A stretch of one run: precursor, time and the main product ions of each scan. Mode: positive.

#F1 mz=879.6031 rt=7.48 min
High [30-100%] at m/z 879.6019.

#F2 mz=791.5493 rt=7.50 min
High [30-100%] at m/z 791.5483.
Low [0-5%] at m/z 184.0741 311.3007 312.2975 313.3033.

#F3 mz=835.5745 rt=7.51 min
High [30-100%] at m/z 835.5740.
Low [0-5%] at m/z 833.5594.

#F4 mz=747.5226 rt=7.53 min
High [30-100%] at m/z 747.5244.
Low [0-5%] at m/z 312.3020.

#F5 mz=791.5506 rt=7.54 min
High [30-100%] at m/z 791.5496.
Low [0-5%] at m/z 184.0735 312.2995 371.1597 789.5356.

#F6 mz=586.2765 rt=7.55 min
High [30-100%] at m/z 299.1390.
Mid [5-30%] at m/z 80.9487 175.1494 184.8901 300.1401 319.1362 446.3063 475.9998 527.3949 558.0098 559.0285.

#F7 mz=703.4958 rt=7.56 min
High [30-100%] at m/z 703.4964.
Low [0-5%] at m/z 703.3600.

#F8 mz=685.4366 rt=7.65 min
High [30-100%] at m/z 685.4362.
Low [0-5%] at m/z 330.2451.

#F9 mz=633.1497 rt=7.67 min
High [30-100%] at m/z 633.1489.
Mid [5-30%] at m/z 357.0691.
Low [0-5%] at m/z 95.0877 184.8898 207.0309 223.0634 225.0592 242.8468 264.2726 267.0056 281.0482 287.0127 299.0543 300.0611 301.0674 333.1193 343.0223 355.0709 356.0723 358.0676 361.0253 373.0995.

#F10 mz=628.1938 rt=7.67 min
High [30-100%] at m/z 223.0636 285.0092 355.0704.
Mid [5-30%] at m/z 73.0470 149.0430 150.0449 184.8892 207.0290 224.0625 225.0422 267.0001 268.0006 281.0514 282.0535 286.0136 297.0849 298.0856 299.0627 300.0571 341.0190 356.0711 357.0667 359.0318 360.0230 371.0997 429.0859 430.0926 625.0326.

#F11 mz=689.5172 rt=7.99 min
High [30-100%] at m/z 686.4371 689.5159.
Mid [5-30%] at m/z 284.8148 289.1930 687.4511.
Low [0-5%] at m/z 224.8789 559.5146 687.5715.

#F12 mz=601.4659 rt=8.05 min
High [30-100%] at m/z 601.4648.
Mid [5-30%] at m/z 558.0139 599.4644.
Low [0-5%] at m/z 179.0016 284.8161 598.4614.

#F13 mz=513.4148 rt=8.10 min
High [30-100%] at m/z 513.4167.
Mid [5-30%] at m/z 339.2899 340.2929.
Low [0-5%] at m/z 184.8871 198.9745 256.2630.

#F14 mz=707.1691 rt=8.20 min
High [30-100%] at m/z 707.1685.
Low [0-5%] at m/z 107.0833 149.0466 161.1325 223.0618 225.0452 282.0499 309.2642 337.2510 343.0230 355.0747 355.2679 356.0704 357.0656 358.0595 359.0622 360.0328 361.0247 371.0969 373.1022 430.0906 430.2952 431.0901 431.3043 447.1176 704.4838 705.4935.

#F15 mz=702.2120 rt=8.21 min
High [30-100%] at m/z 223.0640 299.0622 355.0707 371.0993 429.0891.
Mid [5-30%] at m/z 149.0445 207.0327 224.0624 225.0446 267.0022 268.0082 281.0510 282.0466 285.0108 297.0828 300.0604 301.0652 341.0201 342.0185 356.0726 357.0675 358.0688 359.0288 360.0285 361.0253 372.1021 431.0869 445.1342.

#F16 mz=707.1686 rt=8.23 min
High [30-100%] at m/z 707.1678.
Low [0-5%] at m/z 135.1125 223.0647 224.0682 225.0610 227.0413 267.0014 268.0019 268.9926 281.0497 286.0082 297.0781 299.0631 300.0642 301.0597 302.0622 341.0173 355.0697 356.0714 357.0695 358.0687 359.0287 361.0310 371.0972 373.0953 428.2755 431.0829 705.5165.

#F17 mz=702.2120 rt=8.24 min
High [30-100%] at m/z 299.0623 355.0707.
Mid [5-30%] at m/z 73.0474 149.0471 223.0634 224.0661 225.0436 267.0017 267.9999 281.0522 285.0114 286.0136 297.0785 301.0577 341.0202 342.0175 343.0107 356.0703 357.0656 359.0282 360.0300 361.0284 371.1036 372.1036 429.0859 430.0886 445.1190.
Low [0-5%] at m/z 207.0353.

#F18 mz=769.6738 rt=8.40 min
High [30-100%] at m/z 769.6758.
Mid [5-30%] at m/z 140.0654 148.0049 164.9814 165.9885 179.0011 180.0018 180.9825 181.0002 194.9960 196.9811 197.0132 205.0160 210.9907 213.0101 214.9868 229.0036 249.0769 263.0964 265.0753 265.1059 284.8345 435.2773 488.2828 489.2908 517.3878 599.4728 766.5097.

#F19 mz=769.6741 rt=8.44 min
High [30-100%] at m/z 769.6736.
Mid [5-30%] at m/z 148.0029 164.9860 178.9996 179.9967 180.9828 194.9963 195.9985 196.9904 197.0124 198.0148 198.9951 210.9976 213.0089 229.0038 249.0794 263.0977 265.0739 488.2810.
Low [0-5%] at m/z 600.4625.

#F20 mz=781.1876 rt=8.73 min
High [30-100%] at m/z 781.1880.
Mid [5-30%] at m/z 223.0629 355.0702 356.0699 357.0683.
Low [0-5%] at m/z 224.0663 225.0549 267.0012 268.9985 281.0512 282.0504 283.0497 285.0113 287.0081 299.0647 300.0655 301.0565 342.0190 343.0138 358.0699 359.0300 360.0294 361.0282 371.0988 372.1008 373.0959 430.0938 431.0879.

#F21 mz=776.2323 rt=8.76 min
High [30-100%] at m/z 299.0620 355.0706.
Mid [5-30%] at m/z 147.0654 149.0431 223.0634 224.0636 225.0477 266.9978 281.0513 282.0523 285.0079 297.0819 300.0612 341.0190 342.0171 356.0733 357.0671 358.0681 359.0293 360.0310 361.0244 371.1020 372.1016 415.0414 429.0892 430.0862 431.0873 445.1220.

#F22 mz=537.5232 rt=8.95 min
High [30-100%] at m/z 282.2800 283.2827.
Mid [5-30%] at m/z 214.8863 281.2952 299.3054 300.3088 318.7891 354.3006 355.3110 363.7822 369.3294 408.7885 426.7970.
Low [0-5%] at m/z 157.1007 177.0880 187.1245 213.1453 256.2687 271.2816 284.2921 299.0545 336.8021 356.3114 381.7974 453.7807 471.7994 535.3180.

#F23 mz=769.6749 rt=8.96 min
High [30-100%] at m/z 179.0003 194.9956 769.6758.
Mid [5-30%] at m/z 148.0052 164.9862 180.9793 190.9005 197.0126 198.9887 200.9875 213.0086 214.9870 229.0005 249.0754 263.0973 283.0852 417.2650 435.2848 488.2852 491.3365 517.4010.
Low [0-5%] at m/z 284.8110 490.2211.

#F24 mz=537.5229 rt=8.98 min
High [30-100%] at m/z 282.2794 537.5161.
Mid [5-30%] at m/z 281.2957 283.2828 299.3063 369.3263.
Low [0-5%] at m/z 109.1018 179.1464 199.1198 213.1366 256.2610 300.3073 318.7954 336.8064 340.2867 354.2986 355.3063 356.3156 363.7893 370.3257 381.8007 408.7853 426.7982 471.7951 535.3196.

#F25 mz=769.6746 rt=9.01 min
High [30-100%] at m/z 179.0016 769.6754.
Mid [5-30%] at m/z 164.9856 165.9850 180.9827 194.9960 197.0094 213.0079 214.9870 229.0012 263.0989 435.2760 488.2853 489.2892.
Low [0-5%] at m/z 148.0031 196.9759 249.0754 267.0848 282.1073 417.2713 436.2779 451.2870 603.4493 767.4454 767.5730.

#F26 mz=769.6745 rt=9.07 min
High [30-100%] at m/z 769.6746.
Mid [5-30%] at m/z 164.9872 178.9986 180.9837 194.9954 197.0113 198.9912 213.0056 229.0035 267.0907 281.1054 435.2790 488.2829.
Low [0-5%] at m/z 135.1151 179.0713 196.9751 210.9992 263.0957 431.2822 603.4334 767.7074.

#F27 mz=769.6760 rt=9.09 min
High [30-100%] at m/z 179.0014 194.9970 769.6796.
Mid [5-30%] at m/z 164.9859 180.0019 180.9820 195.9955 197.0107 210.9911 213.0061 214.9875 228.9991 249.0788 263.0943 435.2762 437.2696 488.2874 521.3737 767.6274.

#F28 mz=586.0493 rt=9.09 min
High [30-100%] at m/z 558.0155.
Mid [5-30%] at m/z 179.1733 282.2713 413.9772 455.9793 475.9959 559.0233 583.4700 584.4115 586.0482.

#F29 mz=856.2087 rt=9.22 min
High [30-100%] at m/z 856.2080.
Mid [5-30%] at m/z 223.0629 281.0555 282.0515 285.0099 299.0612 343.0132 355.0687 356.0708 357.0683 358.0701 359.0294 359.0659 360.0268 361.0296 371.1008 373.1022 374.0966 430.0870 431.0885.
Low [0-5%] at m/z 266.9994 283.0542 300.0694 301.0658 302.0631 372.1066 429.1002 432.0942.

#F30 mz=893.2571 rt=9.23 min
High [30-100%] at m/z 355.0696 356.0715.
Mid [5-30%] at m/z 149.0442 221.0850 223.0644 239.0961 281.0531 285.0110 297.0845 299.0634 300.0627 341.0204 357.0686 359.0283 360.0286 371.1015 372.1024 373.0959 415.0392 429.0881 430.0907 431.0881 445.1209.
Low [0-5%] at m/z 73.0470 225.0438 226.0436 267.0015 361.0295.

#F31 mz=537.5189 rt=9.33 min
High [30-100%] at m/z 282.2797 537.5134.
Mid [5-30%] at m/z 187.1226 281.2962 283.2830 299.3065 355.3094 369.3269.
Low [0-5%] at m/z 121.1025 213.1387 256.2638 281.0476 300.3110 318.7927 336.7990 340.2883 341.2942 354.3009 356.3188 363.1783 363.7915 370.3297 381.8031 408.7876 426.7999 453.7858 535.3146.

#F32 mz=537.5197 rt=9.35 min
High [30-100%] at m/z 282.2795 537.5151.
Mid [5-30%] at m/z 187.1239 281.2957 283.2840 299.3058 318.7920 354.3028 355.3121 369.3275.
Low [0-5%] at m/z 174.1178 188.1243 200.1280 214.8871 266.9984 284.2915 300.3074 336.8043 340.2889 341.2910 355.0635 356.3198 363.7889 370.3326 381.8019 408.7862 426.7955 453.7827.

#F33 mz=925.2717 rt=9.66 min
High [30-100%] at m/z 355.0712 356.0711 359.0274 371.1027 429.0881 922.0073.
Mid [5-30%] at m/z 149.0456 221.0839 223.0650 267.0003 281.0522 283.0483 285.0084 297.0820 299.0617 300.0627 341.0189 343.0180 357.0728 358.0702 360.0305 372.1032 373.1006 415.0404 430.0894 431.0871 445.1186 923.0230.

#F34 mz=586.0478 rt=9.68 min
High [30-100%] at m/z 558.0168 586.0486.
Mid [5-30%] at m/z 310.3134 331.9545 393.9675 413.9831 455.9842 475.9990 559.0173.
Low [0-5%] at m/z 226.9779.

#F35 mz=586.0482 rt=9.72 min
High [30-100%] at m/z 558.0155 586.0508.
Mid [5-30%] at m/z 393.9723 413.9785 455.9923 475.9920 559.0175.
Low [0-5%] at m/z 181.0528 193.1240 280.2655 351.9636 583.2957.

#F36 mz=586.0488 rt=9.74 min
High [30-100%] at m/z 558.0178 586.0497.
Mid [5-30%] at m/z 455.9896 475.9968 559.0212.
Low [0-5%] at m/z 181.0816 265.1851 393.9763 413.9779 583.3064.

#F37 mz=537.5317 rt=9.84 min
High [30-100%] at m/z 282.2794.
Mid [5-30%] at m/z 281.2971 283.2843 299.3069 300.3118 318.7916 363.7897 408.7834 453.7876.
Low [0-5%] at m/z 280.2621 285.8128 310.3100 319.8026 336.8042 354.3043 355.0695 355.3134 363.1737 369.3298 381.7976 426.8024 471.7964 535.3170 535.3605.

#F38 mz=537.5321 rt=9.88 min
High [30-100%] at m/z 282.2791.
Mid [5-30%] at m/z 280.2628 281.2957 283.2826 297.2928 299.3050 318.7916 363.7873 408.7905 453.7896.
Low [0-5%] at m/z 251.0417 254.2478 279.2757 281.2635 298.2963 300.3079 336.7985 337.8087 354.8114 355.3082 381.7966 426.7984 471.8004 489.8146 535.3179 535.5194.
